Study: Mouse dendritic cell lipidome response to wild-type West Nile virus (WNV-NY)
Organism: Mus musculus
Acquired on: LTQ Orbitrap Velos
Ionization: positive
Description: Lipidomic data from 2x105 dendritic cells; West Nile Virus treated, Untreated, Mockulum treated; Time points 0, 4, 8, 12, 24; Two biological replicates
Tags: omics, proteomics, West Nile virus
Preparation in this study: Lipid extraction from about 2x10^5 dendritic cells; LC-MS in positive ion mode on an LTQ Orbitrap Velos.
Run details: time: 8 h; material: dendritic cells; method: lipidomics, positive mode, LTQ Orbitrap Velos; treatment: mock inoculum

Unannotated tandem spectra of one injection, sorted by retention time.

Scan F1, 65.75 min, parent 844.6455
182.159(100%)
184.081(4%)
732.487(3%)
749.814(2%)
781.910(3%)
784.562(5%)
785.896(4%)
786.859(3%)
787.589(4%)
788.427(45%)
789.445(9%)
808.823(2%)
809.833(2%)
825.922(4%)
826.883(10%)
827.849(3%)

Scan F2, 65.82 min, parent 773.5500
149.046(5%)
184.075(100%)
185.079(17%)
186.079(5%)
221.086(7%)
222.088(2%)
225.045(5%)
239.097(6%)
240.098(3%)
295.107(4%)
773.539(15%)

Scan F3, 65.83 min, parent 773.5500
184.024(100%)
185.101(19%)
186.077(6%)
207.077(12%)
221.065(36%)
222.166(9%)
281.140(5%)
295.088(28%)
296.119(14%)
355.299(7%)
369.139(31%)
370.178(28%)
444.168(11%)
503.206(13%)
518.211(7%)
521.329(12%)
603.826(6%)
604.664(7%)
630.680(6%)
631.716(15%)
632.653(70%)
649.714(29%)
713.625(10%)
714.625(11%)
717.683(5%)
738.009(5%)
754.944(17%)
756.048(83%)

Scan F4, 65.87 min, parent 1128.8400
309.226(6%)
336.401(10%)
464.850(14%)
465.568(62%)
466.413(100%)
467.293(9%)
498.501(12%)
500.479(8%)
516.391(6%)
526.168(10%)
663.608(14%)
664.679(7%)
668.376(7%)
783.769(9%)
809.718(6%)
963.102(7%)
1023.045(11%)
1029.723(6%)
1033.248(9%)
1048.279(11%)
1069.948(13%)
1083.949(12%)
1085.276(6%)
1094.094(18%)
1099.315(12%)
1110.287(26%)
1111.134(6%)
1112.954(7%)

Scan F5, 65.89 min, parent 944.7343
306.291(9%)
321.311(8%)
362.333(12%)
420.376(9%)
467.197(12%)
489.279(9%)
548.378(9%)
549.345(8%)
622.193(11%)
629.578(9%)
662.489(22%)
673.726(21%)
675.731(13%)
706.679(9%)
707.626(12%)
782.524(25%)
841.947(12%)
851.270(12%)
859.540(12%)
874.727(10%)
887.029(13%)
891.708(17%)
893.944(12%)
898.017(9%)
909.636(16%)
912.632(8%)
926.871(100%)
927.695(12%)

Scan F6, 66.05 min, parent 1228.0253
394.017(14%)
543.709(15%)
565.627(100%)
588.629(14%)
605.757(12%)
730.727(11%)
744.692(12%)
791.881(28%)
809.857(16%)
867.913(20%)
884.132(19%)
1041.206(13%)
1068.714(34%)
1125.913(21%)
1133.561(11%)
1151.667(15%)
1156.969(13%)
1162.408(33%)
1163.327(31%)
1170.132(18%)
1171.635(12%)
1185.956(18%)
1192.603(18%)
1195.172(20%)
1200.886(13%)
1209.615(17%)
1210.267(38%)
1211.784(31%)

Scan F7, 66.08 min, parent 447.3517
141.105(76%)
148.993(6%)
289.166(100%)
307.196(44%)

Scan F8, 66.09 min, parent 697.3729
209.203(2%)
311.304(15%)
312.383(3%)
323.286(100%)
340.022(29%)
440.532(2%)
550.614(2%)
641.417(9%)
678.628(8%)
680.261(88%)

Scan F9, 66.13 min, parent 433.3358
127.118(68%)
141.070(59%)
149.081(21%)
209.037(2%)
275.092(100%)
279.285(3%)
289.172(79%)
289.800(2%)
293.205(27%)
307.203(30%)
320.974(15%)
322.910(12%)
345.211(3%)
377.137(9%)
415.449(31%)
416.437(11%)

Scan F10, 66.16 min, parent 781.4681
293.292(2%)
340.038(16%)
389.439(40%)
390.324(2%)
392.427(3%)
393.380(3%)
407.442(100%)
639.720(7%)
640.663(20%)
721.587(4%)
722.668(4%)
763.036(6%)
764.297(29%)

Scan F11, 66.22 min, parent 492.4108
228.208(12%)
282.271(19%)
447.330(100%)
473.532(2%)
474.514(8%)

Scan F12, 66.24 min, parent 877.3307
274.170(10%)
309.382(27%)
313.115(12%)
362.136(12%)
397.255(22%)
576.962(22%)
577.623(100%)
578.696(35%)
579.565(16%)
593.815(18%)
603.585(33%)
604.688(24%)
620.318(15%)
638.917(11%)
736.797(12%)
744.645(16%)
792.525(29%)
802.865(14%)
811.714(11%)
817.692(12%)
819.929(16%)
821.625(13%)
846.698(12%)
849.870(10%)
858.952(53%)
859.769(83%)
860.666(73%)
868.536(10%)

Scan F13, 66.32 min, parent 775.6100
184.045(100%)
185.040(15%)
634.783(3%)
651.703(5%)
757.795(4%)
775.615(13%)

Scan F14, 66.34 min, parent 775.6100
184.052(100%)
185.005(15%)
634.763(3%)
651.671(2%)
756.905(3%)
757.847(5%)

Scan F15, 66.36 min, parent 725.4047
333.361(28%)
339.883(17%)
351.368(100%)
361.336(9%)
362.263(9%)
364.399(13%)
365.424(13%)
452.527(4%)
465.477(5%)
469.321(7%)
480.532(5%)
542.572(4%)
552.765(4%)
582.379(4%)
601.657(5%)
605.655(5%)
627.602(19%)
664.838(6%)
665.754(5%)
666.543(12%)
667.523(9%)
668.708(4%)
681.779(5%)
682.611(7%)
689.669(6%)
706.870(24%)
707.824(66%)
708.594(60%)

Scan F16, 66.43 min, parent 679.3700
184.123(6%)
290.313(5%)
311.262(4%)
353.182(4%)
369.454(4%)
393.432(4%)
409.357(7%)
463.308(5%)
467.327(4%)
481.572(4%)
490.324(4%)
491.514(5%)
507.678(6%)
525.542(4%)
539.676(5%)
563.654(9%)
589.602(4%)
605.325(7%)
607.537(11%)
610.162(4%)
621.597(4%)
623.481(17%)
625.666(4%)
642.546(4%)
643.797(4%)
661.519(100%)
662.584(39%)
670.686(4%)

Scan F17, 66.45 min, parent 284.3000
144.183(3%)
149.127(2%)
150.135(4%)
158.202(21%)
164.163(2%)
167.837(2%)
172.224(5%)
177.188(3%)
178.082(2%)
187.133(3%)
199.237(3%)
214.274(6%)
223.049(4%)
224.176(3%)
228.270(3%)
239.205(3%)
242.125(3%)
248.279(14%)
249.243(56%)
252.240(2%)
257.259(3%)
266.272(32%)
267.300(100%)

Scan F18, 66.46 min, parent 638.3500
95.086(2%)
147.119(3%)
283.266(100%)
309.282(2%)
311.297(99%)
337.027(9%)
338.032(4%)
393.090(13%)
394.094(11%)
470.125(5%)
525.186(9%)
526.189(30%)
581.248(13%)
582.252(82%)

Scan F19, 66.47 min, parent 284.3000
109.100(4%)
135.052(3%)
137.172(2%)
158.148(22%)
158.896(2%)
170.180(4%)
172.186(2%)
179.183(2%)
186.160(2%)
187.015(3%)
221.237(3%)
224.221(3%)
226.234(3%)
228.159(5%)
239.252(4%)
266.257(36%)
267.252(100%)

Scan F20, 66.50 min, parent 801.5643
184.033(100%)
185.036(13%)
203.167(4%)
219.251(53%)
517.534(3%)
545.557(2%)
549.556(2%)
560.478(4%)
660.742(3%)
677.661(2%)
728.396(4%)
782.855(7%)
783.862(16%)
784.671(16%)

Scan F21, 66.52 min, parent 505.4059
151.144(6%)
167.073(5%)
191.158(5%)
235.186(8%)
257.309(4%)
291.249(6%)
337.367(11%)
351.424(5%)
369.323(8%)
385.448(5%)
391.671(4%)
393.028(6%)
394.315(7%)
395.381(4%)
403.717(7%)
418.418(4%)
439.516(4%)
445.513(10%)
446.336(3%)
447.440(4%)
450.250(7%)
453.737(11%)
455.470(34%)
456.200(10%)
460.470(4%)
477.712(6%)
487.534(100%)
488.515(38%)

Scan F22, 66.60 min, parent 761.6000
184.015(100%)
185.010(15%)
743.840(3%)

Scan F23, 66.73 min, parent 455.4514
137.142(2%)
175.140(2%)
203.191(3%)
245.311(2%)
273.321(4%)
315.239(9%)
316.239(2%)
329.331(5%)
343.328(4%)
353.048(2%)
354.234(2%)
369.429(3%)
371.443(4%)
377.320(2%)
383.425(13%)
395.248(2%)
398.255(3%)
399.314(2%)
417.406(3%)
437.464(100%)
438.397(27%)
446.976(3%)

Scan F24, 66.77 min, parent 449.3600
137.161(5%)
141.137(82%)
142.155(64%)
149.153(7%)
150.115(6%)
165.211(3%)
239.209(4%)
289.087(32%)
290.190(81%)
291.227(100%)
295.121(3%)
303.370(3%)
305.249(7%)
307.157(13%)
308.259(28%)
309.307(39%)
319.303(2%)
335.392(2%)
337.416(6%)
365.670(3%)
389.439(5%)
393.375(8%)
407.467(4%)
413.441(11%)
422.396(4%)
431.422(88%)
432.365(11%)
440.953(2%)

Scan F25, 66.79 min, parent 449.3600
95.085(3%)
141.055(78%)
142.092(61%)
143.183(14%)
149.031(8%)
150.046(4%)
151.119(5%)
165.126(5%)
183.152(4%)
289.204(34%)
290.150(80%)
291.167(100%)
295.367(3%)
308.223(28%)
309.227(32%)
337.333(3%)
347.387(6%)
361.428(3%)
377.425(2%)
387.702(3%)
389.465(4%)
393.388(7%)
403.457(6%)
407.441(2%)
421.422(3%)
430.519(9%)
431.459(75%)
432.494(5%)

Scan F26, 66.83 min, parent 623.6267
117.011(100%)
147.022(11%)
159.022(12%)
165.034(12%)
215.085(12%)
229.004(11%)
271.210(12%)
272.212(11%)
281.299(15%)
282.281(18%)
299.309(29%)
309.329(18%)
310.314(29%)
311.317(12%)
323.180(12%)
327.340(38%)
331.091(12%)
339.347(9%)
353.188(18%)
361.100(46%)
387.151(22%)
417.163(94%)
434.162(35%)
435.165(32%)
447.703(8%)
511.197(24%)
586.369(9%)
593.788(8%)

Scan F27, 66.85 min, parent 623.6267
272.201(4%)
273.279(3%)
309.310(3%)
310.310(5%)
335.348(2%)
336.244(4%)
337.341(7%)
338.407(7%)
339.397(2%)
353.250(3%)
361.147(14%)
387.335(2%)
417.180(100%)
434.405(2%)
451.466(2%)
510.290(7%)
511.341(16%)
551.690(2%)
565.620(89%)
566.319(13%)
567.323(41%)
604.591(4%)
605.668(12%)
606.660(7%)

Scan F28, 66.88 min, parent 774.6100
184.017(100%)
185.017(9%)
185.971(3%)
309.231(4%)
390.117(2%)
605.602(7%)
633.697(11%)
755.811(3%)
756.755(5%)
757.718(3%)

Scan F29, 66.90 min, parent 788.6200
184.011(100%)
184.966(9%)
186.004(2%)
342.364(6%)
603.708(4%)
732.339(10%)
733.326(3%)
769.949(4%)
770.770(5%)
771.678(3%)

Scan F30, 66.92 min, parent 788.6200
184.082(100%)
185.023(7%)
186.125(3%)
342.422(5%)
731.311(2%)
732.420(11%)
733.387(2%)
769.829(2%)
770.814(5%)
